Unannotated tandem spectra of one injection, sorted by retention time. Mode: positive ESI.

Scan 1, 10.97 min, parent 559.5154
SMALL PEAKS (0-10%) | 197.0781 301.0049 318.1366 336.9868 368.9922 494.2650 515.4289
MID-SIZE PEAKS (10-30%) | 492.2646 494.2932
BIG PEAKS (30-100%) | 559.5182

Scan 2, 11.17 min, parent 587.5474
SMALL PEAKS (0-10%) | 283.2772 301.0926 339.1527 522.2320 558.0231
BIG PEAKS (30-100%) | 587.5487

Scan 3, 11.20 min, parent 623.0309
SMALL PEAKS (0-10%) | 247.9295 292.9182 329.9558 395.9639 478.9935
MID-SIZE PEAKS (10-30%) | 331.9517 351.9626 393.9680 413.9824 415.9687 455.9853 475.9980 477.9930 541.0051 558.0174 621.4136
BIG PEAKS (30-100%) | 540.0051 623.0327

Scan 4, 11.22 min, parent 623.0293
SMALL PEAKS (0-10%) | 204.9780 212.9164 290.9246 411.9831 541.0188 621.4138
MID-SIZE PEAKS (10-30%) | 289.9398 331.9546 351.9557 393.9702 413.9781 415.9736 455.9888 475.9924
BIG PEAKS (30-100%) | 477.9892 540.0079 558.0202 623.0345

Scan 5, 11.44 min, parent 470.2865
SMALL PEAKS (0-10%) | 132.9850 278.1976 432.9976
BIG PEAKS (30-100%) | 470.2872

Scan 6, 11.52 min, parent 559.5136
SMALL PEAKS (0-10%) | 116.0262 207.0126 279.1550 306.2155 436.9571 557.4412
MID-SIZE PEAKS (10-30%) | 492.2701 493.2694 494.2842
BIG PEAKS (30-100%) | 559.5159

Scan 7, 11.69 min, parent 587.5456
SMALL PEAKS (0-10%) | 117.9612 256.0497 354.2675 506.2157 522.2392
BIG PEAKS (30-100%) | 587.5480

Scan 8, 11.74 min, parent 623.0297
SMALL PEAKS (0-10%) | 274.9344 352.9368 395.9593 413.9913 493.9846 620.4195 621.3987
MID-SIZE PEAKS (10-30%) | 331.9522 351.9631 415.9713 455.9868 475.9961 541.0197 558.0133
BIG PEAKS (30-100%) | 393.9654 477.9846 540.0078 623.0297

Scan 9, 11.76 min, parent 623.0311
SMALL PEAKS (0-10%) | 288.9327 290.9264 415.9763
MID-SIZE PEAKS (10-30%) | 287.9447 331.9602 351.9593 393.9702 413.9738 455.9883 457.9854 475.9930 541.0071 558.0243 619.4349 621.4202
BIG PEAKS (30-100%) | 477.9890 540.0028 623.0261

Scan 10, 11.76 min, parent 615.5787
SMALL PEAKS (0-10%) | 121.1011 191.0403 299.0706 483.1828 575.0532
BIG PEAKS (30-100%) | 615.5848

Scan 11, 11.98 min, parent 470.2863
SMALL PEAKS (0-10%) | 171.0073 395.2521 414.2648
BIG PEAKS (30-100%) | 470.2870

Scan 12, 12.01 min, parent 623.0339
SMALL PEAKS (0-10%) | 158.9656 311.2872 311.9474 541.0005
MID-SIZE PEAKS (10-30%) | 331.9514 393.9689 413.9780 415.9668 416.9573 455.9827 457.9860 475.9943 478.9931 558.0176 621.4082
BIG PEAKS (30-100%) | 477.9970 540.0051 623.0309

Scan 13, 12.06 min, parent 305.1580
SMALL PEAKS (0-10%) | 149.9895 303.1412
BIG PEAKS (30-100%) | 305.1552

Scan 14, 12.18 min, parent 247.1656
SMALL PEAKS (0-10%) | 107.0612 110.0717 122.0744 134.0993 159.0835 164.0847 178.0471 189.1099 205.1013 206.1389 207.1260 221.9256 245.1380
MID-SIZE PEAKS (10-30%) | 125.0857
BIG PEAKS (30-100%) | 124.0864 148.0877

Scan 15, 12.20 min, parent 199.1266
SMALL PEAKS (0-10%) | 96.9383 138.0591 139.0323 150.9734 153.0458 153.0796 153.9788 154.0536 155.9727 178.0002 185.1224
MID-SIZE PEAKS (10-30%) | 132.9585 148.9777 156.1763 169.0785 182.1165
BIG PEAKS (30-100%) | 181.1136

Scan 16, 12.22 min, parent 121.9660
MID-SIZE PEAKS (10-30%) | 104.0521 105.0478 106.0658 108.0708 121.9653
BIG PEAKS (30-100%) | 107.0614

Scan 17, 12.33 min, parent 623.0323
SMALL PEAKS (0-10%) | 125.9917 289.9437 329.9597 331.9549 351.9619 395.9616 457.9838 541.0089 559.0177
MID-SIZE PEAKS (10-30%) | 393.9702 413.9758 415.9734 455.9874 475.9930
BIG PEAKS (30-100%) | 477.9891 540.0054 558.0165 623.0327

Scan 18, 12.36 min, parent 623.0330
SMALL PEAKS (0-10%) | 289.9443 331.9535 351.9601 395.9661 457.9844 559.0180
MID-SIZE PEAKS (10-30%) | 393.9695 413.9761 415.9723 455.9868 475.9917 541.0099 558.0158
BIG PEAKS (30-100%) | 477.9899 540.0049 623.0311

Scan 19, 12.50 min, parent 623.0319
SMALL PEAKS (0-10%) | 287.9485 289.9425 331.9537 351.9604 395.9634 457.9824 478.9908
MID-SIZE PEAKS (10-30%) | 393.9701 413.9767 415.9726 455.9867 475.9940 541.0080
BIG PEAKS (30-100%) | 477.9883 540.0057 558.0170 623.0312

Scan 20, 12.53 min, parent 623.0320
SMALL PEAKS (0-10%) | 287.9468 289.9434 351.9592 353.9568 457.9830 559.0170
MID-SIZE PEAKS (10-30%) | 331.9525 393.9700 413.9762 415.9720 455.9868 475.9931 541.0093
BIG PEAKS (30-100%) | 477.9894 540.0060 558.0157 623.0324

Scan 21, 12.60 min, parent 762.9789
MID-SIZE PEAKS (10-30%) | 184.0723 250.9386 282.8887 477.9926 540.0059 603.0366 622.0256 678.9697 693.9687 696.9779 705.9808 711.9731 722.9565
BIG PEAKS (30-100%) | 602.0167 677.9666 695.9752 721.9542 739.9653

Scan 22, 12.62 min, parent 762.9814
SMALL PEAKS (0-10%) | 518.0157 649.9651 696.9787 705.9931 737.9468
MID-SIZE PEAKS (10-30%) | 502.0020 622.0195 675.9611 678.9566 693.9750 719.9578 740.9652
BIG PEAKS (30-100%) | 540.0072 602.0252 677.9622 695.9746 721.9558 739.9609

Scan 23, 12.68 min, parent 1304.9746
SMALL PEAKS (0-10%) | 267.9217 623.0292 704.9632 724.9894 739.9659 987.4608 1209.6718
MID-SIZE PEAKS (10-30%) | 622.0235 683.9454 685.9611 702.9699 705.9844 711.9645 1304.9753
BIG PEAKS (30-100%) | 701.9608 703.9574

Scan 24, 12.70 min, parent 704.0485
SMALL PEAKS (0-10%) | 193.9581 284.9236 460.9703 539.9962 567.5997 582.0120 603.8260 632.1180 636.9549 660.9334 677.9759
MID-SIZE PEAKS (10-30%) | 266.9104 602.0215 622.0342 645.0170
BIG PEAKS (30-100%) | 644.0134

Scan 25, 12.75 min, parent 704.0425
SMALL PEAKS (0-10%) | 270.9178 338.8358 582.0317 588.1274 590.7859 594.5543 623.0442 624.0358 646.0162 666.9791 701.9701
MID-SIZE PEAKS (10-30%) | 602.0062 622.0316 645.0206
BIG PEAKS (30-100%) | 644.0112

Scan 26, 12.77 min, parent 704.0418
SMALL PEAKS (0-10%) | 266.9035 293.9279 332.9686 393.9956 469.7467 603.0191
MID-SIZE PEAKS (10-30%) | 602.0194 622.0298 645.0128 677.9830
BIG PEAKS (30-100%) | 644.0104

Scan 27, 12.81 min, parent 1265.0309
MID-SIZE PEAKS (10-30%) | 622.0360 645.0110
BIG PEAKS (30-100%) | 644.0100

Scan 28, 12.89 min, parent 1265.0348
SMALL PEAKS (0-10%) | 623.0290 646.0067 1028.7848
MID-SIZE PEAKS (10-30%) | 622.0340 645.0211
BIG PEAKS (30-100%) | 644.0110

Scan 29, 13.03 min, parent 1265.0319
MID-SIZE PEAKS (10-30%) | 622.0315 645.0161
BIG PEAKS (30-100%) | 644.0109

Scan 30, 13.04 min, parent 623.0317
SMALL PEAKS (0-10%) | 289.9422 331.9528 351.9599 353.9558 373.9631 395.9668 457.9827 559.0218
MID-SIZE PEAKS (10-30%) | 393.9705 413.9779 415.9726 455.9886 475.9943 541.0083
BIG PEAKS (30-100%) | 477.9891 540.0063 558.0165 623.0322

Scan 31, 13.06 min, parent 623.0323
SMALL PEAKS (0-10%) | 289.9436 351.9604 353.9559 395.9653 457.9826 541.0087
MID-SIZE PEAKS (10-30%) | 331.9538 393.9703 413.9774 415.9736 455.9872 475.9940 558.0171
BIG PEAKS (30-100%) | 477.9887 540.0065 623.0323

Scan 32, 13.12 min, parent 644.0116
SMALL PEAKS (0-10%) | 412.3274 455.9894 510.7759 583.0310 603.0311 637.9604
BIG PEAKS (30-100%) | 602.0175 644.0131

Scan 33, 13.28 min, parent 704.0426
SMALL PEAKS (0-10%) | 540.0074 646.0153 697.9955
MID-SIZE PEAKS (10-30%) | 582.0087 602.0227 645.0170
BIG PEAKS (30-100%) | 644.0124

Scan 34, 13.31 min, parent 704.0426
SMALL PEAKS (0-10%) | 496.6652 582.0402 602.0836 646.0099 686.9708
MID-SIZE PEAKS (10-30%) | 602.0271 622.0282 645.0154
BIG PEAKS (30-100%) | 644.0110

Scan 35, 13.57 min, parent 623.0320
SMALL PEAKS (0-10%) | 287.9466 289.9431 331.9523 351.9607 353.9557 373.9640 457.9827 478.9877
MID-SIZE PEAKS (10-30%) | 393.9693 413.9765 415.9722 455.9875 475.9940 541.0095
BIG PEAKS (30-100%) | 477.9890 540.0056 558.0164 623.0319

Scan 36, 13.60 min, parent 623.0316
SMALL PEAKS (0-10%) | 287.9474 289.9428 291.9375 331.9539 351.9584 353.9562 457.9831 478.9899
MID-SIZE PEAKS (10-30%) | 393.9699 413.9758 415.9719 455.9863 475.9936 541.0089
BIG PEAKS (30-100%) | 477.9891 540.0063 558.0167 623.0319

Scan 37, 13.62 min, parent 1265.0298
SMALL PEAKS (0-10%) | 219.1114 593.8293 643.9108 646.0326 910.0058
MID-SIZE PEAKS (10-30%) | 622.0333 645.0234
BIG PEAKS (30-100%) | 644.0092

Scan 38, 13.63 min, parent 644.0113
SMALL PEAKS (0-10%) | 174.9333 518.0032 520.0185 540.0153
MID-SIZE PEAKS (10-30%) | 602.0264
BIG PEAKS (30-100%) | 644.0100

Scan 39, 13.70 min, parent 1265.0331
SMALL PEAKS (0-10%) | 968.2150 1120.9622
MID-SIZE PEAKS (10-30%) | 622.0179 645.0223
BIG PEAKS (30-100%) | 644.0107

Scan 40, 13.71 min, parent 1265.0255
SMALL PEAKS (0-10%) | 587.5668 646.0297 904.8548 1021.4597
MID-SIZE PEAKS (10-30%) | 622.0266 645.0140
BIG PEAKS (30-100%) | 644.0071

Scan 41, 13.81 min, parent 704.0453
SMALL PEAKS (0-10%) | 622.0529 646.0150 665.9515 685.9640
MID-SIZE PEAKS (10-30%) | 645.0132
BIG PEAKS (30-100%) | 602.0217 644.0087

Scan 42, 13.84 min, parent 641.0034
MID-SIZE PEAKS (10-30%) | 582.0186 603.0267
BIG PEAKS (30-100%) | 602.0213

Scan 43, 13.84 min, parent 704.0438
SMALL PEAKS (0-10%) | 645.0152 645.0577
MID-SIZE PEAKS (10-30%) | 602.0262
BIG PEAKS (30-100%) | 644.0076

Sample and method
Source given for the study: Chordata
Instrument: maXis
Sample: material: feces (bile acid extract); method: C18 reverse phase, ESI positive, maXis Impact HD; health: no disease reported; animal group: mammal; extract: methanol (100%)
Project: TEST Bile Acids
Tags: Bile Acids
